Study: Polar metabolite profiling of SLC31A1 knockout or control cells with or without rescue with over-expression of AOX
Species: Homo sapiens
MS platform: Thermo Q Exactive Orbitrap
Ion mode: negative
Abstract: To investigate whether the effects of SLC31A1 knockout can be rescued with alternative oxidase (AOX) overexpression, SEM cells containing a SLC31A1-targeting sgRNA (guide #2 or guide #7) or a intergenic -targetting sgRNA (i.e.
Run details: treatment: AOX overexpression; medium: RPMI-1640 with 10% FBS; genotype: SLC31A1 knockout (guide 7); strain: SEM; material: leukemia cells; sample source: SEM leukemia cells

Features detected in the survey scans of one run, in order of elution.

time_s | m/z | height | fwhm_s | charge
616 | 91.022 | 5.2e5 | 345 | -
616 | 399.057 | 1.3e5 | 27 | 1
616 | 294.084 | 1.0e5 | 39 | -
616 | 135.945 | 7.5e4 | 32 | -
616 | 164.035 | 7.3e4 | 26 | -
616 | 127.040 | 7.3e4 | 15 | -
617 | 172.025 | 5.1e5 | 12 | -
617 | 362.006 | 5.1e5 | 11 | -
617 | 86.025 | 4.7e5 | 14 | -
617 | 385.027 | 2.6e5 | 16 | 1
617 | 198.986 | 2.3e5 | 38 | -
617 | 369.032 | 1.5e5 | 14 | -
617 | 153.990 | 1.4e5 | 11 | -
617 | 527.069 | 1.2e5 | 18 | -
617 | 107.024 | 1.1e5 | 18 | -
617 | 139.004 | 9.6e4 | 32 | -
617 | 105.023 | 9.3e4 | 14 | -
617 | 241.036 | 8.2e4 | 42 | -
617 | 437.095 | 7.1e4 | 11 | -
619 | 106.023 | 4.3e5 | 20 | -
619 | 407.008 | 2.3e5 | 11 | -
619 | 355.016 | 1.5e5 | 11 | -
619 | 154.003 | 1.4e5 | 8 | -
619 | 99.020 | 8.2e4 | 11 | -
619 | 426.983 | 7.4e4 | 30 | -
619 | 124.040 | 6.8e4 | 21 | -
619 | 170.010 | 6.8e4 | 26 | -
620 | 329.052 | 8.3e4 | 17 | -
620 | 395.028 | 6.0e5 | 15 | -
620 | 459.079 | 1.8e5 | 17 | -
620 | 463.074 | 1.7e5 | 12 | 1
620 | 171.997 | 1.6e5 | 12 | -
620 | 129.031 | 8.8e4 | 17 | -
620 | 271.046 | 8.4e4 | 18 | -
620 | 284.041 | 7.8e4 | 30 | -
620 | 229.012 | 7.7e4 | 14 | -
620 | 155.035 | 7.1e4 | 17 | -
620 | 94.030 | 6.8e4 | 12 | -
622 | 198.004 | 8.5e4 | 6 | -
622 | 125.995 | 7.8e4 | 14 | -
622 | 363.057 | 7.4e4 | 12 | -
622 | 231.015 | 6.9e4 | 15 | -
623 | 295.068 | 6.4e5 | 20 | 1
623 | 259.023 | 3.5e5 | 12 | 1
623 | 322.045 | 2.2e5 | 9 | -
623 | 199.171 | 1.8e5 | 512 | -
623 | 350.037 | 1.5e5 | 11 | -
623 | 140.035 | 9.0e4 | 32 | -
623 | 153.946 | 7.3e4 | 27 | -
623 | 376.998 | 7.1e4 | 12 | -
623 | 114.056 | 7.0e4 | 18 | -
623 | 144.030 | 6.9e4 | 9 | -
623 | 101.061 | 6.8e4 | 26 | -
624 | 319.012 | 4.3e5 | 8 | 1
624 | 333.060 | 3.0e5 | 9 | 1
624 | 318.016 | 1.1e5 | 9 | -
624 | 274.077 | 8.9e4 | 13 | -
624 | 356.063 | 8.4e4 | 11 | -
624 | 305.033 | 6.8e4 | 8 | -
625 | 349.023 | 9.0e5 | 13 | 1
625 | 461.058 | 7.6e5 | 11 | 1
625 | 407.084 | 6.8e5 | 28 | 1
625 | 261.949 | 5.0e5 | 20 | -
625 | 361.023 | 2.7e5 | 14 | -
625 | 279.036 | 2.5e5 | 23 | -
625 | 259.046 | 2.5e5 | 21 | -
625 | 348.026 | 2.1e5 | 14 | -
625 | 309.047 | 1.9e5 | 16 | -
625 | 235.046 | 1.6e5 | 24 | -
625 | 465.090 | 1.5e5 | 13 | -
625 | 394.032 | 1.5e5 | 17 | -
625 | 321.028 | 1.3e5 | 19 | -
625 | 376.021 | 1.3e5 | 13 | -
625 | 481.065 | 1.2e5 | 15 | -
625 | 279.073 | 9.8e4 | 21 | -
625 | 365.054 | 9.8e4 | 9 | -
625 | 199.025 | 8.9e4 | 12 | -
625 | 143.035 | 8.5e4 | 11 | -
625 | 116.983 | 8.0e4 | 14 | -
625 | 360.026 | 7.1e4 | 12 | -
626 | 345.059 | 6.0e5 | 14 | 1
626 | 243.063 | 2.6e5 | 12 | -
626 | 273.073 | 8.3e5 | 12 | -
626 | 303.036 | 7.9e5 | 14 | 1
626 | 367.053 | 4.0e5 | 18 | 1
626 | 187.025 | 2.0e5 | 21 | -
626 | 507.044 | 1.6e5 | 8 | -
626 | 389.074 | 1.3e5 | 21 | -
626 | 421.063 | 1.2e5 | 17 | -
626 | 175.017 | 8.8e4 | 6 | -
626 | 174.013 | 8.2e4 | 15 | -
626 | 242.055 | 8.1e4 | 13 | -
626 | 317.033 | 7.3e4 | 6 | -
626 | 523.070 | 6.9e4 | 12 | -
626 | 509.060 | 6.7e4 | 15 | -
626 | 97.030 | 6.6e4 | 8 | -
627 | 239.078 | 1.1e5 | 9 | -
628 | 88.988 | 9.6e5 | 73 | -
628 | 257.031 | 1.5e5 | 14 | -
628 | 213.041 | 1.2e5 | 14 | -
628 | 179.048 | 9.0e4 | 6 | -
628 | 185.987 | 8.5e4 | 11 | -
628 | 221.060 | 7.5e4 | 6 | -
628 | 426.098 | 6.7e4 | 15 | -
629 | 161.046 | 7.5e5 | 12 | -
629 | 275.041 | 7.3e5 | 12 | 1
629 | 380.065 | 6.8e5 | 15 | -
629 | 431.084 | 3.5e5 | 25 | -
629 | 365.073 | 1.7e5 | 47 | -
629 | 379.069 | 1.5e5 | 14 | -
629 | 201.041 | 1.5e5 | 39 | -
629 | 347.003 | 1.1e5 | 6 | -
629 | 333.047 | 1.0e5 | 8 | -
629 | 195.030 | 8.9e4 | 12 | -
629 | 108.992 | 8.2e4 | 14 | -
629 | 395.064 | 6.9e4 | 9 | -
629 | 171.041 | 6.9e4 | 8 | -
631 | 323.063 | 8.5e5 | 30 | 1
631 | 392.016 | 9.7e5 | 13 | -
631 | 168.991 | 7.4e5 | 11 | -
631 | 537.054 | 3.5e5 | 8 | -
631 | 521.115 | 2.0e5 | 12 | 1
631 | 579.103 | 1.6e5 | 12 | -
631 | 200.986 | 1.3e5 | 44 | -
631 | 222.062 | 1.2e5 | 9 | -
631 | 326.975 | 1.0e5 | 16 | -
631 | 536.059 | 8.6e4 | 9 | -
632 | 377.015 | 5.3e5 | 24 | 1
632 | 290.100 | 1.7e5 | 26 | -
632 | 599.111 | 8.1e4 | 17 | -
632 | 154.996 | 1.4e5 | 6 | -
632 | 381.069 | 1.4e5 | 18 | 1
632 | 237.025 | 1.1e5 | 5 | -
632 | 539.070 | 1.0e5 | 15 | -
632 | 116.983 | 9.0e4 | 9 | -
632 | 272.041 | 7.0e4 | 16 | -
634 | 531.084 | 1.0e5 | 15 | 1
634 | 135.023 | 6.7e5 | 11 | -
634 | 247.046 | 6.4e5 | 14 | 1
634 | 278.059 | 1.5e5 | 12 | -
634 | 493.064 | 1.3e5 | 14 | -
634 | 159.030 | 1.0e5 | 23 | -
634 | 185.082 | 9.6e4 | 42 | -
634 | 198.062 | 7.1e4 | 15 | -
634 | 174.041 | 7.0e4 | 6 | -
635 | 88.988 | 1.4e6 | 5 | -
635 | 127.004 | 1.2e6 | 14 | -
635 | 112.999 | 2.0e5 | 38 | -
635 | 457.996 | 1.6e5 | 21 | -
635 | 146.025 | 1.4e5 | 93 | -
635 | 424.054 | 1.3e5 | 8 | -
635 | 207.094 | 1.3e5 | 15 | -
635 | 262.057 | 8.3e4 | 9 | -
637 | 261.025 | 6.9e5 | 11 | -
637 | 422.964 | 1.9e5 | 27 | 1
637 | 135.071 | 7.3e5 | 14 | -
637 | 332.063 | 6.9e5 | 12 | -
637 | 135.022 | 3.3e5 | 12 | -
637 | 207.023 | 3.3e5 | 8 | -
637 | 72.993 | 3.2e5 | 9 | -
637 | 338.074 | 1.6e5 | 14 | -
637 | 161.036 | 1.3e5 | 45 | -
637 | 74.001 | 1.3e5 | 14 | -
637 | 129.092 | 1.1e5 | 18 | -
637 | 266.088 | 1.1e5 | 10 | -
637 | 553.079 | 8.8e4 | 21 | -
637 | 423.254 | 8.3e4 | 19 | -
637 | 154.048 | 7.9e4 | 30 | -
637 | 322.981 | 7.5e4 | 11 | -
638 | 422.978 | 1.8e5 | 14 | -
638 | 456.993 | 9.6e5 | 20 | -
638 | 134.988 | 8.0e5 | 8 | -
638 | 438.982 | 2.5e5 | 15 | -
638 | 467.086 | 2.2e5 | 22 | -
638 | 89.006 | 2.0e5 | 8 | -
638 | 647.008 | 1.5e5 | 9 | 1
638 | 197.010 | 1.4e5 | 20 | -
638 | 112.004 | 1.4e5 | 101 | -
638 | 154.996 | 1.2e5 | 8 | -
638 | 289.057 | 1.1e5 | 6 | -
638 | 157.051 | 9.2e4 | 47 | -
638 | 447.079 | 7.7e4 | 9 | -
638 | 241.218 | 7.2e4 | 8 | -
638 | 634.048 | 7.1e4 | 14 | -
638 | 381.039 | 6.9e4 | 22 | -
640 | 217.036 | 1.4e6 | 15 | 1
640 | 147.030 | 1.0e6 | 38 | 1
640 | 157.012 | 4.4e5 | 41 | -
640 | 423.053 | 3.7e5 | 20 | -
640 | 571.092 | 3.2e5 | 6 | -
640 | 459.001 | 2.4e5 | 17 | -
640 | 534.969 | 2.1e5 | 12 | -
640 | 195.051 | 1.9e5 | 18 | -
640 | 333.066 | 1.3e5 | 9 | -
640 | 118.030 | 1.3e5 | 78 | -
640 | 86.001 | 1.2e5 | 11 | -
640 | 497.056 | 1.1e5 | 20 | -
640 | 123.056 | 9.6e4 | 49 | -
640 | 262.029 | 8.9e4 | 11 | -
640 | 242.177 | 7.5e4 | 5 | -
